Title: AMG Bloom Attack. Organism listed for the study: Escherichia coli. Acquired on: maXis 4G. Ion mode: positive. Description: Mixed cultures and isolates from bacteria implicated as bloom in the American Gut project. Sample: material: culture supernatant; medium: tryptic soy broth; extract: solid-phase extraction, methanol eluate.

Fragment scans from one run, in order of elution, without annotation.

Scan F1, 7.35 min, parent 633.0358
633.036 / 100, 373.033 / 6, 357.003 / 6, 225.002 / 5, 223.025 / 4, 374.030 / 3, 356.005 / 3, 226.999 / 3, 355.008 / 2, 371.038 / 2, 372.035 / 2, 301.003 / 2, 300.011 / 2, 299.014 / 2

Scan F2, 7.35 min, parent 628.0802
371.033 / 100, 225.002 / 99, 355.006 / 83, 299.008 / 82, 223.024 / 68, 284.958 / 57, 372.035 / 40, 266.951 / 33, 226.002 / 30, 356.007 / 27, 297.029 / 22, 429.013 / 21, 300.009 / 21, 301.003 / 20

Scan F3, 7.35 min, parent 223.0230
208.972 / 100, 223.022 / 100, 206.994 / 51, 190.967 / 44, 178.933 / 31, 150.996 / 28, 209.967 / 22, 164.032 / 21, 214.942 / 19, 155.933 / 18, 162.939 / 18, 121.079 / 17, 170.982 / 16, 187.002 / 15

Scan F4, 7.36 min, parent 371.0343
355.005 / 100, 284.961 / 67, 91.039 / 43, 356.001 / 33, 299.005 / 30, 268.935 / 26, 266.948 / 19, 357.009 / 13, 356.987 / 11, 214.948 / 11, 282.981 / 9, 300.005 / 9, 302.972 / 9, 240.901 / 9

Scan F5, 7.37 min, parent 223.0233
208.976 / 100, 223.023 / 98, 190.966 / 39, 209.970 / 35, 191.968 / 28, 153.931 / 27, 196.940 / 25, 171.002 / 24, 206.996 / 22, 197.092 / 18, 198.945 / 18, 114.928 / 17, 187.924 / 17, 184.952 / 16

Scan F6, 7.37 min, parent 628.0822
371.035 / 100, 225.002 / 76, 355.005 / 73, 223.023 / 72, 299.008 / 60, 372.036 / 37, 284.958 / 35, 356.007 / 27, 266.950 / 23, 297.030 / 21, 226.004 / 19, 429.014 / 17, 445.038 / 16, 373.028 / 14

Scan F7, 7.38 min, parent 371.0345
355.007 / 100, 284.959 / 68, 91.040 / 51, 357.003 / 23, 162.879 / 19, 266.952 / 18, 285.954 / 16, 286.947 / 16, 92.039 / 11, 225.003 / 10, 88.045 / 10, 268.927 / 10, 227.130 / 10, 167.031 / 9

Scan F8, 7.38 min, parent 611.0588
225.001 / 100, 355.008 / 90, 371.027 / 57, 284.963 / 56, 223.023 / 44, 356.004 / 41, 357.005 / 36, 266.956 / 34, 430.015 / 32, 282.979 / 27, 445.038 / 24, 268.929 / 22, 429.012 / 22, 299.014 / 19

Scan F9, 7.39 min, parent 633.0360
633.034 / 100, 630.215 / 15, 244.085 / 12, 356.009 / 9, 631.209 / 9, 225.001 / 8, 355.005 / 7, 147.049 / 6, 282.996 / 5, 283.024 / 5, 301.020 / 5, 391.126 / 5, 375.028 / 4, 226.994 / 4

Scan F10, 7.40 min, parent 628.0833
371.039 / 100, 299.019 / 48, 429.011 / 45, 355.008 / 40, 301.007 / 33, 373.033 / 29, 225.004 / 27, 372.040 / 25, 300.008 / 20, 223.025 / 19, 206.995 / 18, 282.979 / 18, 445.042 / 18, 227.981 / 18

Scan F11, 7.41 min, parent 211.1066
211.106 / 100, 183.113 / 10, 98.041 / 10, 138.102 / 8, 154.054 / 6, 155.045 / 5, 155.119 / 4, 86.081 / 4, 110.048 / 3, 142.057 / 3, 135.061 / 2, 141.082 / 2, 127.064 / 2, 167.129 / 2

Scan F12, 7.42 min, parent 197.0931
197.093 / 100, 169.104 / 13, 98.041 / 11, 154.046 / 8, 124.092 / 5, 80.931 / 4, 141.113 / 4, 100.059 / 4, 167.068 / 3, 148.931 / 3, 179.069 / 3, 189.951 / 3, 171.119 / 3, 137.103 / 2

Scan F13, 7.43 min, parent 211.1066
211.107 / 100, 86.081 / 17, 114.071 / 12, 98.042 / 7, 154.050 / 6, 138.102 / 6, 167.123 / 5, 183.120 / 4, 87.066 / 3, 155.048 / 3, 149.073 / 3, 109.055 / 2, 112.043 / 2, 113.047 / 2

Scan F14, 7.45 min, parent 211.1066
211.108 / 100, 86.082 / 15, 98.042 / 14, 183.117 / 5, 138.102 / 5, 154.046 / 4, 168.104 / 4, 155.126 / 4, 166.033 / 3, 155.145 / 3, 127.062 / 2, 166.096 / 2, 168.040 / 2, 80.043 / 2

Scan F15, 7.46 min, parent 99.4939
96.991 / 100, 87.989 / 46, 97.989 / 31, 74.919 / 9

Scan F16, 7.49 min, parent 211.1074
211.107 / 100, 86.080 / 17, 98.042 / 11, 114.072 / 11, 154.059 / 5, 183.122 / 5, 113.098 / 3, 166.103 / 3, 169.042 / 3, 153.047 / 3, 195.040 / 2, 84.064 / 2, 155.126 / 2, 93.056 / 2

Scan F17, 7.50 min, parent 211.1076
211.108 / 100, 86.081 / 11, 114.070 / 7, 153.041 / 7, 98.044 / 6, 152.060 / 4, 168.105 / 4, 194.091 / 3, 138.102 / 3, 127.063 / 3, 129.023 / 3, 154.040 / 3, 155.124 / 2, 166.090 / 2

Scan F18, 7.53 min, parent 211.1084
211.108 / 100, 86.080 / 12, 183.115 / 7, 138.103 / 5, 114.071 / 5, 98.042 / 5, 154.044 / 3, 96.066 / 2, 127.063 / 2, 180.042 / 2, 109.066 / 2, 87.086 / 2, 126.070 / 1, 169.062 / 1

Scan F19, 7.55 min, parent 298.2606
298.262 / 100, 85.085 / 6, 239.192 / 3, 115.946 / 3, 273.101 / 3, 258.237 / 3, 112.022 / 3, 271.150 / 3, 255.244 / 3, 258.871 / 3, 256.868 / 3, 233.863 / 3, 113.113 / 2, 257.104 / 2

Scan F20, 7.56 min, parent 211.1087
211.108 / 100, 86.081 / 22, 98.042 / 13, 155.128 / 4, 194.088 / 3, 114.064 / 3, 185.114 / 3, 138.106 / 3, 99.050 / 3, 138.095 / 3, 154.879 / 3, 87.087 / 3, 153.051 / 2, 183.119 / 2

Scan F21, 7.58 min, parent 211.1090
211.108 / 100, 98.041 / 20, 86.082 / 18, 183.118 / 12, 114.072 / 9, 154.048 / 8, 138.104 / 7, 136.090 / 5, 166.097 / 5, 93.050 / 4, 196.120 / 4, 156.106 / 4, 80.031 / 3, 199.058 / 3

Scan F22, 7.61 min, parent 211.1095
211.110 / 100, 86.082 / 14, 183.121 / 11, 154.045 / 8, 138.102 / 4, 194.088 / 4, 165.108 / 3, 209.100 / 2, 170.936 / 2, 155.129 / 2, 166.098 / 2, 200.087 / 2, 105.049 / 2, 184.115 / 2

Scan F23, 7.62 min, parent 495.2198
495.220 / 100, 284.768 / 5, 475.243 / 4, 229.085 / 3, 183.053 / 3, 262.842 / 2, 82.934 / 2, 211.106 / 2, 430.070 / 2, 449.128 / 2, 370.770 / 2, 430.929 / 2, 195.085 / 2, 284.733 / 2

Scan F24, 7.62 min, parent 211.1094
211.109 / 100, 138.106 / 16, 183.114 / 11, 98.045 / 9, 209.098 / 5, 86.082 / 4, 99.052 / 3, 141.078 / 3, 154.049 / 3, 110.049 / 3, 185.096 / 3, 114.063 / 2, 125.050 / 2

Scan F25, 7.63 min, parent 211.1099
211.111 / 100, 86.079 / 17, 183.119 / 12, 138.107 / 10, 98.043 / 9, 154.050 / 9, 125.052 / 8, 98.078 / 5, 76.023 / 5, 114.079 / 4, 181.069 / 4, 127.063 / 4, 140.117 / 4, 185.136 / 4

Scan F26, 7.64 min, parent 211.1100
211.111 / 100, 86.082 / 14, 98.044 / 9, 114.072 / 4, 183.118 / 4, 154.048 / 3, 87.082 / 2, 155.128 / 2, 184.114 / 2, 118.054 / 1, 139.109 / 1, 127.060 / 1, 170.057 / 1, 147.991 / 1

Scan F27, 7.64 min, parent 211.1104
211.111 / 100, 86.082 / 12, 183.118 / 5, 98.045 / 5, 114.073 / 3, 209.107 / 2, 153.043 / 2, 154.044 / 2, 184.123 / 2, 167.123 / 1, 137.050 / 1, 84.016 / 1, 127.066 / 1, 185.133 / 1

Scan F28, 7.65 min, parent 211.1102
211.111 / 100, 86.082 / 16, 154.047 / 13, 98.040 / 13, 114.073 / 11, 183.123 / 9, 138.106 / 8, 83.076 / 4, 184.127 / 3, 206.919 / 3, 148.049 / 3, 168.110 / 3, 185.133 / 3, 140.119 / 2

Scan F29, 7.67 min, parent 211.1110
211.111 / 100, 86.081 / 25, 98.044 / 12, 183.118 / 11, 154.049 / 7, 114.073 / 5, 166.092 / 4, 97.050 / 4, 111.100 / 4, 110.039 / 4, 149.085 / 4, 112.006 / 3, 177.051 / 3, 136.073 / 3

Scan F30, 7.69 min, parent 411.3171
109.083 / 100, 110.084 / 19, 251.055 / 17, 231.077 / 13, 267.223 / 11, 157.102 / 10, 109.049 / 10, 95.070 / 10, 263.897 / 10, 104.035 / 9, 176.961 / 9, 342.044 / 9, 409.231 / 9, 155.059 / 8
